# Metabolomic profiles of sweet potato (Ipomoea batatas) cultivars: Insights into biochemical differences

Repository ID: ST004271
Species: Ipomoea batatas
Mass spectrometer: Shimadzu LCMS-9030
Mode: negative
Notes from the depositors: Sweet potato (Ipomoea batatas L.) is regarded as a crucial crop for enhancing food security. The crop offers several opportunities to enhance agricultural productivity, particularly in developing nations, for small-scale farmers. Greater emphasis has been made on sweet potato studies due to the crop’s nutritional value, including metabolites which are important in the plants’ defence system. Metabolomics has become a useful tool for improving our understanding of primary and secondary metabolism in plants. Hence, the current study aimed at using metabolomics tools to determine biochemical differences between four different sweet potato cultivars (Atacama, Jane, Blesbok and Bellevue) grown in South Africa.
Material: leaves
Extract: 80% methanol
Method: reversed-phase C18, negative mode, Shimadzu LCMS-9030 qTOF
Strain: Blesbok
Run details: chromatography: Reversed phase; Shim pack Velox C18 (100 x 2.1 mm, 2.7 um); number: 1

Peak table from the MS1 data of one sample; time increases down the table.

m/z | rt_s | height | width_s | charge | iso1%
510.171 | 253 | 2.8e3 | 5 | - | -
569.224 | 253 | 2.7e3 | 8 | - | -
319.166 | 253 | 2.3e3 | 4 | - | -
511.178 | 253 | 1.6e3 | 4 | - | -
507.274 | 253 | 1.3e3 | 7 | - | -
507.187 | 253 | 9.9e2 | 5 | - | -
717.275 | 253 | 9.3e2 | 3 | - | -
432.203 | 253 | 9.2e2 | 5 | - | -
831.332 | 253 | 9.1e2 | 4 | - | -
740.495 | 253 | 2.8e3 | 5 | 1 | 50
481.173 | 253 | 2.0e3 | 11 | - | -
715.356 | 253 | 1.3e3 | 6 | - | -
330.135 | 253 | 1.0e3 | 4 | - | -
463.220 | 253 | 9.9e2 | 3 | - | -
709.253 | 253 | 9.4e2 | 2 | - | -
576.250 | 254 | 1.6e3 | 13 | - | -
605.223 | 254 | 1.4e3 | 8 | 1 | 47
373.260 | 254 | 1.3e3 | 7 | - | -
570.228 | 254 | 1.2e3 | 5 | - | -
721.223 | 254 | 9.4e2 | 3 | - | -
335.118 | 254 | 1.8e3 | 5 | - | -
417.066 | 254 | 1.7e3 | 4 | 1 | 33
275.114 | 254 | 1.7e3 | 4 | - | -
563.308 | 254 | 1.5e3 | 9 | - | -
523.220 | 254 | 1.1e3 | 7 | - | -
691.263 | 254 | 1.1e3 | 5 | - | -
533.205 | 254 | 9.9e2 | 9 | - | -
689.249 | 254 | 9.8e2 | 5 | - | -
745.273 | 254 | 2.2e3 | 6 | - | -
501.235 | 254 | 2.1e3 | 17 | 1 | 36
578.270 | 254 | 1.6e3 | 6 | - | -
515.218 | 254 | 1.2e3 | 5 | - | -
593.224 | 254 | 1.2e3 | 12 | - | -
647.281 | 254 | 1.2e3 | 2 | - | -
453.219 | 254 | 1.0e3 | 2 | - | -
724.648 | 254 | 9.8e2 | 2 | - | -
467.214 | 254 | 2.5e3 | 5 | 1 | 29
661.253 | 254 | 2.2e3 | 18 | - | -
623.329 | 254 | 1.9e3 | 5 | - | -
737.215 | 254 | 1.8e3 | 5 | - | -
769.240 | 254 | 1.1e3 | 8 | - | -
513.202 | 254 | 3.3e3 | 7 | - | -
545.298 | 254 | 1.5e3 | 8 | - | -
751.284 | 254 | 1.3e3 | 5 | - | -
603.306 | 254 | 1.2e3 | 3 | - | -
595.206 | 254 | 1.1e3 | 5 | - | -
571.235 | 254 | 1.0e3 | 3 | - | -
621.259 | 254 | 9.9e2 | 2 | - | -
579.279 | 254 | 9.9e2 | 3 | - | -
611.178 | 255 | 3.0e3 | 11 | - | -
591.210 | 255 | 2.6e3 | 7 | - | -
627.271 | 255 | 1.1e3 | 8 | - | -
379.139 | 255 | 2.4e3 | 1 | - | -
467.140 | 255 | 1.8e3 | 5 | - | -
639.267 | 255 | 1.5e3 | 6 | - | -
557.262 | 255 | 1.5e3 | 6 | - | -
549.328 | 255 | 1.3e3 | 6 | - | -
677.248 | 255 | 1.3e3 | 8 | - | -
375.275 | 255 | 1.3e3 | 5 | - | -
746.277 | 255 | 1.0e3 | 7 | - | -
455.160 | 255 | 2.3e3 | 5 | - | -
379.108 | 255 | 1.7e3 | 3 | - | -
511.256 | 255 | 1.5e3 | 4 | - | -
547.219 | 255 | 1.4e3 | 8 | - | -
667.284 | 255 | 1.3e3 | 8 | - | -
659.238 | 255 | 1.2e3 | 8 | - | -
701.279 | 255 | 1.1e3 | 2 | - | -
291.091 | 255 | 1.1e3 | 4 | - | -
502.266 | 255 | 1.0e3 | 4 | - | -
559.184 | 255 | 2.8e3 | 6 | - | -
447.224 | 255 | 1.8e3 | 10 | - | -
673.252 | 255 | 1.3e3 | 6 | 1 | 49
525.237 | 255 | 1.3e3 | 9 | - | -
595.278 | 255 | 1.3e3 | 8 | - | -
609.313 | 255 | 1.4e3 | 6 | - | -
575.172 | 255 | 1.1e3 | 4 | - | -
761.267 | 255 | 1.1e3 | 5 | - | -
514.205 | 256 | 9.8e2 | 7 | - | -
299.056 | 256 | 3.4e3 | 5 | - | -
473.231 | 256 | 2.4e3 | 4 | - | -
621.282 | 256 | 2.0e3 | 3 | - | -
783.256 | 256 | 1.6e3 | 6 | 1 | 52
400.995 | 256 | 1.3e3 | 5 | - | -
421.208 | 256 | 1.3e3 | 5 | - | -
561.290 | 256 | 1.0e3 | 4 | - | -
560.187 | 256 | 1.0e3 | 7 | - | -
441.172 | 256 | 9.8e2 | 2 | - | -
617.263 | 256 | 2.4e3 | 6 | - | -
451.210 | 256 | 1.5e3 | 7 | - | -
622.315 | 256 | 1.4e3 | 5 | - | -
561.194 | 256 | 9.6e2 | 8 | - | -
298.987 | 256 | 2.3e3 | 3 | - | -
589.194 | 256 | 1.8e3 | 5 | - | -
896.146 | 256 | 1.8e3 | 5 | 1 | 50
487.221 | 256 | 1.2e3 | 4 | - | -
781.016 | 256 | 1.1e3 | 4 | 1 | 47
917.125 | 256 | 1.1e3 | 5 | - | -
459.261 | 257 | 1.3e3 | 10 | - | -
533.240 | 257 | 1.2e3 | 5 | - | -
592.214 | 257 | 1.1e3 | 7 | - | -
530.177 | 257 | 1.0e3 | 4 | - | -
493.211 | 257 | 3.0e3 | 8 | - | -
603.292 | 257 | 1.7e3 | 10 | - | -
605.319 | 257 | 1.3e3 | 12 | - | -
381.124 | 257 | 1.2e3 | 4 | - | -
571.238 | 257 | 9.3e2 | 1 | - | -
895.142 | 257 | 3.6e3 | 5 | - | -
581.217 | 257 | 1.8e3 | 9 | - | -
457.176 | 257 | 1.7e3 | 8 | - | -
701.283 | 257 | 9.5e2 | 3 | - | -
409.119 | 257 | 9.5e2 | 5 | - | -
453.219 | 257 | 1.9e3 | 11 | - | -
751.231 | 257 | 1.5e3 | 4 | - | -
537.329 | 257 | 1.4e3 | 6 | - | -
612.182 | 257 | 1.4e3 | 10 | - | -
529.173 | 257 | 2.5e3 | 5 | - | -
617.225 | 257 | 2.3e3 | 11 | - | -
547.313 | 258 | 2.7e3 | 8 | 1 | 31
575.253 | 258 | 2.6e3 | 13 | - | -
561.282 | 258 | 1.0e3 | 2 | - | -
521.205 | 258 | 9.8e2 | 7 | - | -
618.266 | 258 | 1.5e3 | 5 | - | -
382.015 | 258 | 1.4e3 | 5 | - | -
523.186 | 258 | 1.1e3 | 9 | - | -
622.219 | 258 | 1.4e3 | 5 | - | -
573.237 | 258 | 1.2e3 | 10 | - | -
494.235 | 258 | 9.2e2 | 2 | - | -
469.176 | 259 | 2.2e3 | 7 | 1 | 29
603.303 | 259 | 1.3e3 | 4 | - | -
709.395 | 259 | 9.9e2 | 5 | - | -
377.179 | 259 | 9.8e2 | 2 | - | -
649.225 | 259 | 1.3e3 | 4 | - | -
577.231 | 259 | 1.2e3 | 11 | - | -
387.204 | 259 | 1.1e3 | 4 | - | -
509.206 | 259 | 1.1e3 | 2 | - | -
711.277 | 259 | 1.1e3 | 1 | - | -
609.350 | 259 | 1.0e3 | 13 | - | -
160.080 | 259 | 2.0e3 | 4 | - | -
385.028 | 259 | 1.0e3 | 5 | - | -
379.108 | 259 | 9.6e2 | 2 | - | -
621.220 | 259 | 2.7e3 | 7 | - | -
903.667 | 259 | 1.6e3 | 3 | - | -
743.259 | 259 | 3.5e3 | 5 | 1 | 46
711.360 | 259 | 3.3e3 | 5 | 1 | 41
439.152 | 259 | 2.1e3 | 5 | 1 | 32
209.118 | 259 | 1.5e3 | 4 | - | -
707.331 | 260 | 1.4e3 | 10 | - | -
677.285 | 260 | 9.2e2 | 3 | - | -
412.145 | 260 | 9.1e2 | 4 | - | -
305.062 | 260 | 2.1e3 | 5 | - | -
597.221 | 260 | 1.4e3 | 11 | 1 | 60
657.222 | 260 | 9.2e2 | 6 | - | -
709.896 | 260 | 1.3e3 | 5 | - | -
390.192 | 260 | 2.9e3 | 5 | 1 | 39
648.222 | 260 | 1.7e3 | 8 | - | -
533.298 | 260 | 1.5e3 | 8 | - | -
615.174 | 260 | 1.4e3 | 5 | - | -
967.665 | 260 | 1.4e3 | 5 | - | -
371.033 | 260 | 1.1e3 | 4 | - | -
607.335 | 260 | 1.0e3 | 7 | - | -
659.272 | 260 | 1.0e3 | 9 | - | -
699.268 | 261 | 1.2e3 | 6 | 1 | 57
517.266 | 261 | 1.2e3 | 18 | - | -
404.970 | 261 | 9.6e2 | 5 | - | -
559.318 | 261 | 9.7e2 | 17 | - | -
966.663 | 261 | 2.1e3 | 6 | - | -
711.268 | 261 | 2.0e3 | 5 | 1 | 46
490.281 | 261 | 1.8e3 | 5 | 1 | 46
417.213 | 261 | 1.8e3 | 5 | 1 | 37
583.239 | 261 | 1.5e3 | 3 | - | -
943.649 | 261 | 1.4e3 | 6 | - | -
793.242 | 261 | 1.2e3 | 4 | - | -
603.279 | 261 | 1.2e3 | 2 | - | -
467.194 | 261 | 1.8e3 | 5 | - | -
565.236 | 261 | 1.4e3 | 4 | 1 | 39
675.268 | 261 | 1.8e3 | 18 | - | -
739.262 | 261 | 1.6e3 | 7 | 1 | 49
669.277 | 261 | 1.2e3 | 7 | - | -
400.182 | 262 | 1.9e3 | 6 | - | -
495.199 | 262 | 1.2e3 | 7 | - | -
717.280 | 262 | 1.1e3 | 5 | - | -
371.139 | 262 | 1.0e3 | 10 | - | -
676.279 | 262 | 1.2e3 | 3 | - | -
561.288 | 262 | 9.5e2 | 4 | - | -
673.289 | 262 | 2.5e3 | 5 | 1 | 49
535.313 | 262 | 2.3e3 | 10 | 1 | 42
483.201 | 262 | 1.8e3 | 6 | 1 | 44
662.256 | 262 | 9.7e2 | 8 | - | -
505.230 | 262 | 2.2e3 | 8 | - | -
687.233 | 262 | 1.6e3 | 7 | - | -
563.244 | 262 | 9.4e2 | 2 | - | -
781.272 | 262 | 9.3e2 | 5 | - | -
573.241 | 263 | 9.3e2 | 2 | - | -
723.237 | 263 | 2.1e3 | 5 | 1 | 48
458.186 | 263 | 1.3e3 | 4 | - | -
477.180 | 263 | 1.2e3 | 6 | - | -
785.362 | 263 | 1.0e3 | 4 | - | -
456.201 | 263 | 3.7e3 | 5 | 1 | 44
716.303 | 263 | 3.1e3 | 4 | 1 | 33
367.153 | 263 | 3.0e3 | 7 | 1 | 30
479.196 | 263 | 2.0e3 | 20 | - | -
436.225 | 264 | 3.0e3 | 5 | - | -
667.289 | 264 | 1.3e3 | 5 | - | -
773.326 | 264 | 9.7e2 | 5 | - | -
511.247 | 264 | 1.4e3 | 4 | - | -
559.318 | 264 | 9.7e2 | 17 | - | -
446.249 | 264 | 1.6e3 | 13 | - | -
462.246 | 264 | 1.3e3 | 3 | - | -
547.183 | 264 | 1.2e3 | 8 | - | -
622.295 | 264 | 1.1e3 | 9 | - | -
380.993 | 264 | 2.0e3 | 11 | - | -
717.284 | 264 | 1.3e3 | 3 | - | -
541.267 | 264 | 2.7e3 | 5 | - | -
396.142 | 264 | 1.0e3 | 5 | - | -
657.259 | 264 | 9.1e2 | 18 | - | -
727.264 | 265 | 9.9e2 | 4 | - | -
499.219 | 265 | 9.8e2 | 5 | - | -
337.133 | 265 | 2.8e3 | 5 | - | -
495.260 | 265 | 2.2e3 | 5 | - | -
663.305 | 265 | 1.7e3 | 5 | - | -
455.228 | 265 | 1.3e3 | 8 | - | -
578.277 | 265 | 9.3e2 | 2 | - | -
621.293 | 265 | 2.7e3 | 8 | - | -
416.160 | 265 | 1.8e3 | 6 | - | -
633.214 | 265 | 1.1e3 | 5 | - | -
467.139 | 265 | 1.9e3 | 5 | 1 | 38
677.279 | 266 | 1.1e3 | 3 | - | -
370.172 | 266 | 2.1e3 | 8 | 1 | 22
701.282 | 266 | 9.8e2 | 5 | - | -
585.199 | 266 | 9.2e2 | 3 | - | -
631.208 | 266 | 3.0e3 | 6 | 1 | 44
575.249 | 266 | 1.1e3 | 1 | - | -
750.278 | 266 | 9.9e2 | 9 | - | -
789.300 | 267 | 9.6e2 | 7 | - | -
579.282 | 267 | 2.0e3 | 12 | - | -
757.275 | 267 | 1.4e3 | 6 | 1 | 54
407.139 | 267 | 1.3e3 | 5 | - | -
374.256 | 267 | 1.0e3 | 7 | - | -
751.275 | 267 | 9.7e2 | 2 | - | -
699.357 | 267 | 1.7e3 | 5 | - | -
553.228 | 267 | 1.7e3 | 12 | - | -
685.289 | 267 | 1.5e3 | 5 | - | -
574.325 | 268 | 2.2e3 | 5 | 1 | 39
729.279 | 268 | 1.8e3 | 5 | 1 | 57
401.089 | 268 | 1.8e3 | 4 | - | -
887.421 | 268 | 1.3e3 | 6 | - | -
495.228 | 268 | 1.2e3 | 2 | - | -
580.287 | 268 | 9.1e2 | 7 | - | -
433.208 | 268 | 3.2e3 | 5 | - | -
589.324 | 268 | 2.7e3 | 12 | 1 | 33
493.211 | 268 | 2.4e3 | 3 | - | -
583.222 | 268 | 1.3e3 | 6 | - | -
615.251 | 268 | 1.1e3 | 7 | - | -
687.233 | 268 | 9.4e2 | 2 | - | -
677.286 | 268 | 9.4e2 | 2 | - | -
293.107 | 268 | 1.6e3 | 6 | - | -
467.223 | 268 | 1.3e3 | 3 | - | -
537.200 | 269 | 2.3e3 | 5 | - | -
557.172 | 269 | 1.6e3 | 7 | - | -
357.062 | 269 | 2.0e3 | 4 | 1 | 23
581.225 | 269 | 1.8e3 | 8 | - | -
559.257 | 269 | 1.4e3 | 11 | - | -
695.331 | 269 | 1.0e3 | 10 | - | -
697.346 | 269 | 2.1e3 | 9 | 1 | 43
803.316 | 269 | 1.4e3 | 4 | - | -
464.093 | 269 | 9.6e2 | 14 | - | -
383.139 | 270 | 1.6e3 | 5 | - | -
871.457 | 270 | 1.5e3 | 5 | 1 | 51
225.149 | 270 | 1.3e3 | 4 | - | -
415.271 | 270 | 1.1e3 | 4 | - | -
677.281 | 270 | 1.0e3 | 7 | - | -
543.281 | 270 | 9.6e2 | 18 | - | -
524.220 | 270 | 9.9e2 | 4 | 2 | 61
315.052 | 270 | 9.4e2 | 4 | - | -
749.344 | 270 | 1.3e3 | 10 | - | -
451.203 | 270 | 1.1e3 | 5 | - | -
665.321 | 271 | 1.3e3 | 3 | - | -
587.308 | 271 | 1.1e3 | 16 | - | -
537.235 | 271 | 1.6e3 | 7 | - | -
491.287 | 271 | 1.6e3 | 7 | - | -
509.239 | 271 | 1.4e3 | 6 | - | -
499.159 | 271 | 1.3e3 | 5 | - | -
357.193 | 271 | 1.1e3 | 6 | - | -
600.297 | 271 | 1.9e3 | 4 | - | -
546.233 | 271 | 1.4e3 | 5 | - | -
825.353 | 271 | 9.2e2 | 2 | - | -
443.229 | 271 | 2.6e3 | 9 | - | -
469.171 | 271 | 1.9e3 | 7 | - | -
623.236 | 271 | 9.7e2 | 5 | - | -
209.095 | 271 | 1.5e3 | 6 | - | -
449.276 | 272 | 1.9e3 | 4 | 1 | 30
363.195 | 272 | 1.0e3 | 7 | - | -
385.094 | 272 | 1.0e3 | 4 | - | -
425.181 | 272 | 1.5e3 | 7 | - | -
593.226 | 272 | 1.3e3 | 4 | - | -
701.282 | 272 | 1.1e3 | 13 | - | -
486.244 | 273 | 1.7e3 | 7 | - | -
362.191 | 273 | 1.3e3 | 8 | - | -
631.335 | 273 | 1.1e3 | 9 | - | -
227.129 | 273 | 3.1e3 | 5 | 1 | 14
395.206 | 273 | 2.2e3 | 7 | - | -
317.106 | 273 | 1.2e3 | 5 | - | -
757.388 | 273 | 3.4e3 | 5 | 1 | 43
515.267 | 273 | 1.9e3 | 2 | - | -
941.647 | 273 | 1.0e3 | 3 | - | -
193.087 | 274 | 1.3e3 | 4 | - | -
317.067 | 274 | 1.8e3 | 4 | - | -
415.196 | 274 | 1.7e3 | 7 | - | -
671.402 | 274 | 1.3e3 | 6 | - | -
297.120 | 274 | 1.1e3 | 5 | - | -
741.242 | 274 | 1.0e3 | 7 | - | -
241.049 | 275 | 1.2e3 | 7 | - | -
515.259 | 275 | 2.1e3 | 1 | - | -
671.269 | 275 | 9.2e2 | 1 | - | -
549.199 | 275 | 1.0e3 | 6 | - | -
481.234 | 276 | 1.4e3 | 5 | - | -
416.208 | 276 | 2.3e3 | 5 | - | -
598.281 | 277 | 2.9e3 | 6 | - | -
242.176 | 277 | 9.4e2 | 5 | - | -
649.280 | 277 | 2.0e3 | 10 | - | -
319.122 | 277 | 1.6e3 | 6 | - | -
600.287 | 277 | 1.1e3 | 2 | - | -
620.264 | 277 | 1.1e3 | 3 | - | -
417.212 | 277 | 1.1e3 | 5 | - | -
669.387 | 277 | 1.1e3 | 6 | - | -
705.242 | 277 | 1.0e3 | 6 | - | -
515.247 | 277 | 1.5e3 | 2 | - | -
577.190 | 277 | 1.2e3 | 12 | - | -
562.275 | 277 | 1.4e3 | 7 | 1 | 50
677.248 | 278 | 2.1e3 | 5 | - | -
599.285 | 278 | 1.5e3 | 6 | - | -
671.270 | 278 | 1.0e3 | 3 | - | -
659.234 | 278 | 9.6e2 | 8 | - | -
657.219 | 278 | 1.1e3 | 6 | - | -
451.208 | 278 | 1.1e3 | 5 | - | -
579.254 | 279 | 1.1e3 | 2 | - | -
537.284 | 279 | 1.1e3 | 5 | - | -
890.426 | 279 | 9.9e2 | 4 | - | -
669.256 | 279 | 1.2e3 | 10 | - | -
771.262 | 279 | 1.1e3 | 4 | 1 | 79
620.299 | 279 | 1.7e3 | 4 | - | -
621.299 | 279 | 1.3e3 | 5 | - | -
515.248 | 279 | 1.2e3 | 3 | - | -
721.266 | 279 | 1.1e3 | 5 | 1 | 62
887.409 | 279 | 1.1e3 | 4 | - | -
643.280 | 279 | 9.4e2 | 7 | - | -
889.424 | 279 | 1.9e3 | 5 | - | -
637.243 | 279 | 1.5e3 | 5 | - | -
183.139 | 280 | 1.6e3 | 4 | - | -
678.248 | 280 | 1.4e3 | 5 | - | -
195.139 | 280 | 1.3e3 | 5 | - | -
431.229 | 280 | 1.1e3 | 5 | - | -
597.239 | 280 | 1.0e3 | 4 | - | -
539.279 | 280 | 1.3e3 | 5 | - | -
710.238 | 280 | 1.3e3 | 5 | - | -
888.417 | 280 | 2.0e3 | 4 | - | -
770.260 | 280 | 1.7e3 | 5 | - | -
349.125 | 280 | 1.4e3 | 5 | - | -
715.367 | 280 | 1.3e3 | 7 | - | -
693.350 | 280 | 1.2e3 | 8 | - | -
515.277 | 280 | 1.0e3 | 2 | - | -
753.357 | 280 | 1.4e3 | 9 | - | -
719.259 | 280 | 1.8e3 | 4 | - | -
720.265 | 281 | 1.8e3 | 6 | - | -
781.351 | 281 | 1.0e3 | 7 | - | -
919.441 | 282 | 1.4e3 | 5 | 1 | 49
599.252 | 282 | 1.3e3 | 5 | - | -
559.256 | 282 | 1.8e3 | 7 | - | -
579.270 | 282 | 1.5e3 | 2 | - | -
659.273 | 282 | 1.3e3 | 8 | - | -
721.221 | 283 | 2.3e3 | 6 | 1 | 50
751.343 | 283 | 1.2e3 | 11 | - | -
601.267 | 283 | 2.2e3 | 9 | - | -
646.260 | 283 | 1.8e3 | 8 | - | -
661.192 | 283 | 1.3e3 | 5 | - | -
538.265 | 283 | 9.2e2 | 4 | - | -
587.212 | 283 | 2.5e3 | 6 | 1 | 31
329.234 | 283 | 2.2e3 | 8 | 1 | 30
585.197 | 284 | 3.4e3 | 6 | 1 | 41
480.210 | 284 | 1.3e3 | 9 | - | -
653.184 | 284 | 1.1e3 | 6 | - | -
587.308 | 284 | 1.0e3 | 5 | - | -
543.319 | 284 | 2.1e3 | 6 | 1 | 47
541.207 | 285 | 1.1e3 | 6 | - | -
589.324 | 285 | 3.0e3 | 6 | 1 | 34
728.268 | 285 | 1.7e3 | 5 | - | -
683.274 | 285 | 2.4e3 | 5 | - | -
684.277 | 286 | 1.1e3 | 4 | - | -
731.328 | 286 | 1.1e3 | 9 | - | -
537.266 | 286 | 2.4e3 | 5 | - | -
727.264 | 286 | 3.7e3 | 5 | - | -
741.357 | 286 | 1.2e3 | 6 | - | -
563.332 | 286 | 1.0e3 | 3 | - | -
610.301 | 286 | 9.1e2 | 6 | - | -
889.431 | 286 | 1.8e3 | 5 | 1 | 46
251.096 | 286 | 1.1e3 | 5 | - | -
563.345 | 286 | 9.7e2 | 2 | - | -
641.262 | 287 | 1.2e3 | 7 | - | -
493.235 | 287 | 1.1e3 | 7 | - | -
585.275 | 287 | 1.2e3 | 4 | - | -
